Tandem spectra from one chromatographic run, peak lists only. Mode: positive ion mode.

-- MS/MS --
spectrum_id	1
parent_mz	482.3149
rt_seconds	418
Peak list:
80.947 (44)
89.056 (34)
113.065 (35)
141.165 (44)
146.093 (47)
161.088 (44)
166.089 (47)
188.105 (32)
221.141 (41)
305.062 (38)
351.196 (82)
373.217 (63)
406.195 (32)
436.210 (34)
455.284 (35)
457.287 (43)
479.324 (40)
482.315 (1000)

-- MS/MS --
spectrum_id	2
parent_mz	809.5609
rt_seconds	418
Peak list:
131.086 (8)
184.076 (8)
205.089 (6)
314.175 (6)
331.217 (8)
333.189 (7)
354.033 (6)
418.317 (6)
437.213 (6)
446.779 (9)
449.333 (6)
563.237 (7)
709.455 (7)
764.646 (6)
805.501 (8)
805.606 (8)
807.496 (8)
809.561 (1000)

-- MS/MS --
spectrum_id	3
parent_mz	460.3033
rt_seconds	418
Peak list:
89.057 (40)
155.101 (38)
166.080 (32)
168.102 (40)
169.126 (29)
177.114 (30)
188.003 (28)
191.186 (32)
195.113 (36)
207.064 (27)
221.139 (24)
351.706 (37)
407.277 (27)
457.297 (59)
457.344 (78)
458.350 (68)
458.386 (30)
460.300 (1000)

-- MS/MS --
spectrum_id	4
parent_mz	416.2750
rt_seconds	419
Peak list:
89.062 (106)
99.044 (45)
99.124 (80)
102.066 (78)
132.092 (51)
133.083 (97)
155.100 (62)
177.090 (49)
207.049 (49)
266.166 (45)
280.882 (47)
310.313 (83)
314.207 (45)
331.223 (64)
414.276 (186)
414.329 (91)
414.375 (74)
416.274 (1000)

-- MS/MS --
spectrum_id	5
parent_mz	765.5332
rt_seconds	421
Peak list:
762.696 (6)
765.532 (1000)

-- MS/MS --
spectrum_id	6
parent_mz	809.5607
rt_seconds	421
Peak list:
133.094 (9)
165.096 (7)
184.070 (10)
323.170 (7)
341.312 (6)
353.267 (11)
383.327 (9)
429.225 (6)
635.812 (7)
645.444 (7)
689.175 (7)
791.803 (6)
805.606 (26)
806.621 (7)
807.521 (8)
807.607 (7)
807.643 (6)
809.561 (1000)

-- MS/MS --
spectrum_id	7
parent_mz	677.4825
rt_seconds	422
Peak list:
677.318 (5)
677.481 (1000)

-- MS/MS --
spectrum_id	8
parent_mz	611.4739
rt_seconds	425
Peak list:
83.084 (169)
89.059 (1000)
113.135 (94)
133.085 (711)
177.111 (818)
178.122 (172)
197.082 (101)
221.141 (185)
222.143 (130)
241.256 (130)
265.164 (94)
285.281 (506)
329.304 (114)
330.258 (97)
330.307 (107)
415.251 (500)
593.490 (114)
611.468 (708)

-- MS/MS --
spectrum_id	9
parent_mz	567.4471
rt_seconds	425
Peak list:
83.082 (95)
89.059 (754)
111.124 (93)
117.087 (153)
131.069 (78)
133.087 (983)
134.087 (104)
177.112 (406)
239.150 (79)
241.266 (176)
265.162 (83)
285.281 (440)
329.306 (238)
371.229 (161)
372.236 (174)
451.941 (85)
479.403 (119)
567.451 (1000)

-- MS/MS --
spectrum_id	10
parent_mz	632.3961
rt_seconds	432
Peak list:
111.071 (109)
117.092 (88)
135.002 (97)
171.013 (94)
177.113 (140)
179.129 (91)
280.299 (91)
309.140 (115)
323.849 (103)
449.233 (119)
473.321 (88)
521.335 (91)
628.969 (97)
629.414 (119)
629.971 (115)
630.399 (240)
630.735 (225)
632.392 (1000)

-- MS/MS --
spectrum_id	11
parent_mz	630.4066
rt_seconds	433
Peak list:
91.056 (394)
133.086 (1000)
144.071 (591)
201.114 (408)
266.172 (676)
317.017 (619)
373.175 (422)
387.838 (493)
406.275 (422)
441.265 (521)
596.186 (465)
602.707 (380)
611.483 (408)
624.185 (380)
624.717 (493)
627.407 (408)
627.950 (493)
628.416 (662)

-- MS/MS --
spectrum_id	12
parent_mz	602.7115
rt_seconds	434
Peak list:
89.054 (31)
101.060 (29)
125.094 (31)
133.085 (81)
166.094 (28)
177.113 (111)
199.131 (44)
210.117 (39)
221.136 (37)
232.132 (88)
278.218 (31)
300.238 (39)
387.217 (31)
521.570 (36)
595.368 (35)
599.408 (29)
600.070 (31)
602.705 (1000)

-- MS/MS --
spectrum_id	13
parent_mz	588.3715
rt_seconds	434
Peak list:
102.074 (82)
133.085 (74)
188.102 (119)
257.160 (64)
265.164 (66)
272.825 (72)
276.147 (64)
309.252 (64)
369.298 (62)
413.235 (68)
494.009 (86)
557.949 (68)
558.019 (74)
558.047 (72)
561.899 (68)
586.026 (72)
586.737 (72)
588.364 (1000)

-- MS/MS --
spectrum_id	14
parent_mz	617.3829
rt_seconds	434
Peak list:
243.947 (291)
245.937 (781)
246.925 (273)
247.930 (329)
267.941 (248)
269.940 (296)
274.928 (228)
287.949 (461)
289.944 (230)
331.954 (483)
393.970 (398)
413.983 (333)
455.991 (350)
475.997 (366)
477.986 (288)
540.006 (1000)
558.014 (454)
617.379 (637)

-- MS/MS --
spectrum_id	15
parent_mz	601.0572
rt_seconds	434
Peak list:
97.104 (287)
144.078 (269)
166.091 (1000)
175.097 (306)
177.113 (944)
188.103 (343)
264.220 (407)
272.826 (287)
350.701 (287)
392.200 (463)
525.380 (343)
550.152 (324)
566.820 (352)
594.388 (287)
595.724 (843)
598.254 (537)
599.409 (407)
601.050 (370)

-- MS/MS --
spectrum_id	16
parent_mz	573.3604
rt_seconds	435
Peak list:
87.045 (44)
124.081 (50)
177.116 (71)
188.107 (148)
198.143 (49)
235.799 (49)
258.165 (43)
265.155 (44)
276.154 (47)
322.239 (84)
325.896 (68)
361.237 (52)
419.221 (43)
536.367 (43)
566.690 (61)
569.308 (52)
571.393 (97)
573.357 (1000)

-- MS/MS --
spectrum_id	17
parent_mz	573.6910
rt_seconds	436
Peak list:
89.060 (96)
133.082 (50)
144.075 (51)
177.113 (115)
210.119 (56)
254.154 (29)
265.164 (40)
313.274 (35)
398.941 (36)
435.227 (40)
535.480 (29)
558.690 (39)
563.988 (32)
566.037 (62)
571.363 (66)
571.697 (47)
572.050 (62)
573.693 (1000)

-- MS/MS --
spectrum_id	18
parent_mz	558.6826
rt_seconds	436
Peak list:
102.066 (49)
124.079 (46)
166.082 (57)
168.106 (120)
175.094 (69)
175.129 (49)
210.138 (49)
230.971 (54)
249.147 (46)
309.229 (48)
354.902 (59)
377.224 (56)
446.329 (46)
525.275 (54)
549.851 (48)
556.369 (51)
556.681 (54)
558.683 (1000)

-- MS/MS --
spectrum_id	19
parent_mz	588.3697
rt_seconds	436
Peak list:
89.057 (77)
91.061 (64)
133.084 (87)
144.076 (57)
166.097 (70)
179.101 (60)
214.135 (58)
232.128 (55)
235.800 (57)
241.121 (60)
325.207 (68)
355.223 (77)
448.805 (60)
558.018 (62)
573.365 (68)
585.382 (77)
586.048 (104)
588.365 (1000)

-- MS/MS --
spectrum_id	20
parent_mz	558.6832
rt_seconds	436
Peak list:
80.052 (26)
89.059 (60)
133.086 (33)
166.091 (49)
177.111 (34)
210.122 (41)
221.119 (23)
221.145 (24)
331.206 (23)
344.256 (35)
493.206 (28)
551.677 (26)
555.358 (30)
555.396 (21)
555.859 (29)
556.688 (51)
556.992 (24)
558.682 (1000)

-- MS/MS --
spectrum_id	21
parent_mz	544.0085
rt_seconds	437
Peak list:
89.055 (96)
117.999 (71)
124.079 (81)
133.089 (71)
144.074 (155)
210.114 (79)
225.117 (71)
244.152 (84)
273.162 (89)
323.851 (71)
353.177 (86)
461.938 (89)
532.705 (96)
540.841 (96)
541.400 (128)
542.069 (98)
542.346 (106)
544.008 (1000)

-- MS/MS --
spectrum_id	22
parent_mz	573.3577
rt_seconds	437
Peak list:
99.124 (47)
102.065 (86)
144.078 (79)
147.119 (36)
166.094 (56)
188.107 (90)
191.769 (45)
210.123 (42)
221.127 (87)
231.094 (44)
331.230 (41)
544.338 (44)
557.735 (49)
559.012 (43)
566.345 (47)
571.414 (66)
571.688 (85)
573.355 (1000)

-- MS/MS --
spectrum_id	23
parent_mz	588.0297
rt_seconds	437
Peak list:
107.968 (84)
166.084 (92)
177.109 (84)
188.094 (84)
213.110 (78)
232.133 (235)
303.691 (84)
503.332 (84)
547.345 (81)
558.013 (98)
581.398 (112)
583.227 (92)
585.387 (87)
585.736 (84)
586.022 (132)
586.325 (92)
586.365 (193)
588.030 (1000)

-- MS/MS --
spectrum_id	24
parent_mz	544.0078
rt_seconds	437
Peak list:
89.061 (43)
124.081 (45)
133.084 (38)
166.086 (23)
171.100 (25)
177.113 (45)
214.125 (28)
232.129 (42)
254.152 (31)
265.141 (26)
322.243 (27)
536.685 (43)
536.739 (23)
537.335 (30)
540.856 (40)
541.365 (26)
542.326 (50)
544.008 (1000)

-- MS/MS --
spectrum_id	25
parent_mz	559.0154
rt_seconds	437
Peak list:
89.059 (297)
121.093 (59)
142.164 (62)
144.078 (113)
177.113 (105)
188.102 (100)
199.094 (59)
211.116 (131)
265.146 (57)
322.241 (68)
392.012 (80)
526.773 (70)
556.406 (55)
556.669 (100)
557.011 (148)
557.365 (62)
557.421 (107)
559.018 (1000)

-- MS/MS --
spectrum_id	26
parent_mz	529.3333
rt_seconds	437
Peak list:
80.053 (46)
87.019 (45)
124.081 (40)
133.092 (93)
144.078 (42)
166.089 (97)
177.117 (84)
188.113 (51)
195.106 (67)
196.104 (42)
199.134 (48)
209.076 (40)
210.120 (48)
232.129 (48)
279.818 (49)
441.310 (43)
527.657 (76)
529.332 (1000)

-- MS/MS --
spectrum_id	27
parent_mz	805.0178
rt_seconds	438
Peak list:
89.056 (51)
133.087 (60)
155.100 (94)
177.116 (93)
193.088 (57)
307.188 (38)
309.187 (37)
353.221 (38)
447.015 (44)
499.374 (50)
585.653 (53)
619.408 (43)
619.517 (48)
666.821 (40)
801.528 (67)
802.025 (107)
802.528 (161)
805.016 (1000)

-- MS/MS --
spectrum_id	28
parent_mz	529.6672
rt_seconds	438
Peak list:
80.043 (44)
80.052 (46)
89.060 (87)
115.079 (43)
138.033 (55)
166.083 (41)
177.110 (57)
188.113 (48)
221.143 (60)
243.151 (89)
300.238 (41)
302.108 (44)
344.754 (57)
481.272 (46)
490.993 (41)
527.658 (116)
527.999 (54)
529.666 (1000)

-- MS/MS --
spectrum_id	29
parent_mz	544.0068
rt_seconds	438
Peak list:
89.058 (37)
116.074 (49)
124.081 (46)
144.076 (41)
166.094 (65)
177.114 (98)
210.116 (59)
265.150 (46)
281.006 (37)
419.326 (40)
462.282 (36)
483.311 (44)
495.836 (53)
505.760 (47)
540.863 (72)
542.293 (49)
542.407 (71)
544.007 (1000)

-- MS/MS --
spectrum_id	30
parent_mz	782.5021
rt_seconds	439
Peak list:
87.045 (33)
117.084 (31)
133.089 (40)
179.130 (29)
200.098 (28)
283.259 (41)
321.262 (29)
351.196 (29)
419.329 (123)
472.307 (32)
529.677 (33)
578.662 (30)
755.383 (27)
779.541 (109)
779.603 (48)
780.021 (138)
780.504 (178)
782.499 (1000)
